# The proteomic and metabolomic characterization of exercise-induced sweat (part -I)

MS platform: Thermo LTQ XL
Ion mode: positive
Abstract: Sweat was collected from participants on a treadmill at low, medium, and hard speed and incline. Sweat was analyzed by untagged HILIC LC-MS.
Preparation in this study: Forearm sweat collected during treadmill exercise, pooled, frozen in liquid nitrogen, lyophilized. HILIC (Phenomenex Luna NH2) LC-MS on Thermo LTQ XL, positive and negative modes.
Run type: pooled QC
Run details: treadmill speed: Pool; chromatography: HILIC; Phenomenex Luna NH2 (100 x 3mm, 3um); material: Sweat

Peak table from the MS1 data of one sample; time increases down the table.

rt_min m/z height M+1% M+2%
3.31 92.111 1.1e5 - -
3.35 139.049 1.2e5 - -
3.37 86.096 1.3e5 - -
3.41 115.086 7.7e4 - -
3.41 124.086 9.0e4 - -
3.42 195.122 1.3e5 - -
3.48 90.055 9.8e4 - -
3.49 73.076 1.1e5 - -
3.49 83.060 1.2e5 - -
3.50 75.100 1.1e5 - -
3.51 186.865 1.3e5 - -
3.52 217.106 1.2e5 - -
3.53 87.092 1.1e5 - -
3.54 90.055 1.3e5 - -
3.56 139.050 1.0e5 - -
3.56 409.147 1.2e5 - -
3.57 86.096 1.3e5 - -
3.57 124.087 7.9e4 - -
3.61 87.091 9.5e4 - -
3.64 115.086 8.0e4 - -
3.65 139.050 1.2e5 - -
3.67 90.055 1.1e5 - -
3.79 75.075 1.1e5 - -
3.86 156.072 1.4e5 - -
3.93 90.054 1.1e5 - -
3.93 74.060 1.2e5 - -
4.03 90.055 9.6e4 - -
4.04 74.060 1.3e5 - -
4.05 83.060 1.1e5 - -
4.07 80.986 1.3e5 - -
4.07 186.853 1.1e5 - -
4.07 72.081 1.1e5 - -
4.09 86.096 9.3e4 - -
4.10 208.884 1.3e5 - -
4.10 292.843 1.2e5 - -
4.12 74.060 1.4e5 - -
4.13 105.042 1.1e5 - -
4.15 268.021 9.4e4 - -
4.16 124.087 1.3e5 - -
4.18 86.096 1.1e5 - -
4.20 72.080 1.3e5 - -
4.21 191.104 1.4e5 - -
4.22 83.060 1.0e5 - -
4.22 74.060 1.3e5 - -
4.22 186.858 1.3e5 - -
4.26 105.042 1.4e5 - -
4.28 124.086 1.3e5 - -
4.30 105.042 1.1e5 - -
4.31 72.080 1.1e5 - -
4.34 72.080 8.2e4 - -
4.35 139.050 1.1e5 - -
4.36 124.086 1.1e5 - -
4.36 90.091 9.7e4 - -
4.36 87.091 8.7e4 - -
4.38 90.055 1.3e5 - -
4.41 87.091 9.0e4 - -
4.42 124.087 1.3e5 - -
4.43 72.080 1.2e5 - -
4.45 86.096 1.2e5 - -
4.45 87.091 8.8e4 - -
4.49 186.885 1.4e5 - -
4.50 72.080 1.4e5 - -
4.50 87.091 1.0e5 - -
4.54 90.054 1.1e5 - -
4.54 124.086 1.2e5 - -
4.55 86.096 1.2e5 - -
4.56 74.060 9.6e4 - -
4.60 174.938 1.4e5 - -
4.63 64.025 1.4e5 - -
4.66 124.100 1.1e5 - -
4.69 78.031 1.4e5 - -
4.74 81.988 1.4e5 - -
4.77 363.927 1.4e5 - -
4.78 106.039 1.3e5 - -
4.79 199.990 1.3e5 - -
4.79 74.060 1.1e5 - -
4.80 186.877 1.4e5 - -
4.88 136.982 1.3e5 - -
4.91 124.100 1.0e5 - -
4.91 90.091 1.2e5 - -
4.93 124.100 1.3e5 - -
4.94 227.957 1.1e5 - -
4.94 124.086 1.0e5 - -
4.95 186.861 1.2e5 - -
4.99 195.122 1.1e5 - -
5.02 90.091 1.0e5 - -
5.03 124.086 1.0e5 - -
5.06 86.096 8.3e4 - -
5.10 87.092 1.2e5 - -
5.10 64.019 1.4e5 - -
5.11 90.091 1.2e5 - -
5.14 72.080 1.3e5 - -
5.14 62.060 9.8e4 - -
5.14 186.885 1.1e5 - -
5.18 62.060 9.4e4 - -
5.18 124.100 1.1e5 - -
5.18 90.091 1.2e5 - -
5.19 106.045 1.2e5 - -
5.21 164.029 1.4e5 - -
5.24 124.087 1.0e5 - -
5.33 72.081 1.1e5 - -
5.35 73.076 1.1e5 - -
5.35 122.085 1.0e5 - -
5.36 86.096 1.2e5 - -
5.40 72.080 1.1e5 - -
5.44 134.019 1.2e5 - -
5.44 91.058 1.3e5 - -
5.49 86.096 1.2e5 - -
5.52 186.897 1.1e5 - -
5.54 72.080 1.4e5 - -
5.59 124.087 1.4e5 - -
5.61 217.104 9.8e4 - -
5.62 75.100 1.1e5 - -
5.64 94.062 1.3e5 - -
5.64 90.976 1.2e5 - -
5.65 120.065 1.2e5 - -
5.65 158.963 1.1e5 - -
5.65 75.100 8.2e4 - -
5.69 81.988 1.0e5 - -
5.69 113.107 1.0e5 - -
5.70 72.081 1.4e5 - -
5.72 75.100 1.2e5 - -
5.73 73.076 8.8e4 - -
5.73 72.080 1.0e5 - -
5.76 81.988 1.2e5 - -
5.76 110.057 1.2e5 - -
5.80 75.099 1.1e5 - -
5.81 73.076 1.1e5 - -
5.81 65.019 9.8e4 - -
5.82 86.096 8.9e4 - -
5.88 124.086 1.2e5 - -
5.89 73.076 1.0e5 - -
5.92 79.043 1.3e5 - -
5.95 124.086 1.4e5 - -
5.95 75.100 1.3e5 - -
5.95 86.096 9.6e4 - -
5.99 83.060 9.4e4 - -
6.01 106.048 8.8e4 - -
6.02 84.081 1.1e5 - -
6.09 84.080 9.5e4 - -
6.14 84.080 9.7e4 - -
6.15 117.138 1.1e5 - -
6.17 65.019 1.3e5 - -
6.23 73.076 9.9e4 - -
6.25 186.884 1.4e5 - -
6.26 86.096 1.2e5 - -
6.32 139.119 1.4e5 - -
6.32 84.080 8.8e4 - -
6.34 147.076 9.7e4 - -
6.35 73.076 1.3e5 - -
6.36 139.118 1.1e5 - -
6.40 124.086 1.2e5 - -
6.45 173.092 1.3e5 - -
6.45 76.039 1.0e5 - -
6.47 186.866 1.2e5 - -
6.52 76.039 1.2e5 - -
6.52 86.096 1.3e5 - -
6.53 186.898 1.1e5 - -
6.57 110.071 1.3e5 - -
6.58 76.039 1.1e5 - -
6.67 186.890 1.3e5 - -
6.69 249.108 1.2e5 - -
6.74 212.149 1.3e5 - -
6.75 76.039 1.2e5 - -
6.76 124.087 1.3e5 - -
6.79 139.119 1.3e5 - -
6.82 76.039 1.0e5 - -
6.88 73.076 1.4e5 - -
6.91 139.119 1.3e5 - -
6.91 73.076 1.1e5 - -
6.98 139.119 1.1e5 - -
7.10 76.039 1.1e5 - -
7.12 60.081 9.6e4 - -
7.21 87.092 1.3e5 - -
7.25 72.081 1.3e5 - -
7.25 212.149 1.3e5 - -
7.29 124.086 1.2e5 - -
7.46 139.118 1.1e5 - -
7.59 73.076 1.2e5 - -
7.76 124.086 1.0e5 - -
7.80 139.119 1.2e5 - -
7.81 133.097 1.1e5 - -
8.15 83.060 1.4e5 - -
8.17 72.081 1.4e5 - -
8.18 139.119 1.4e5 - -
8.20 73.075 1.4e5 - -
8.22 124.086 1.2e5 - -
8.23 72.081 1.1e5 - -
8.27 73.076 1.3e5 - -
8.35 115.086 1.4e5 - -
8.37 212.149 1.1e5 - -
8.41 139.119 1.4e5 - -
8.70 139.119 1.2e5 - -
8.77 72.080 1.3e5 - -
8.81 124.086 1.1e5 - -
8.98 124.086 1.3e5 - -
9.03 151.034 1.2e5 - -
9.11 86.096 1.4e5 - -
9.82 72.080 1.3e5 - -
10.47 90.091 1.4e5 - -
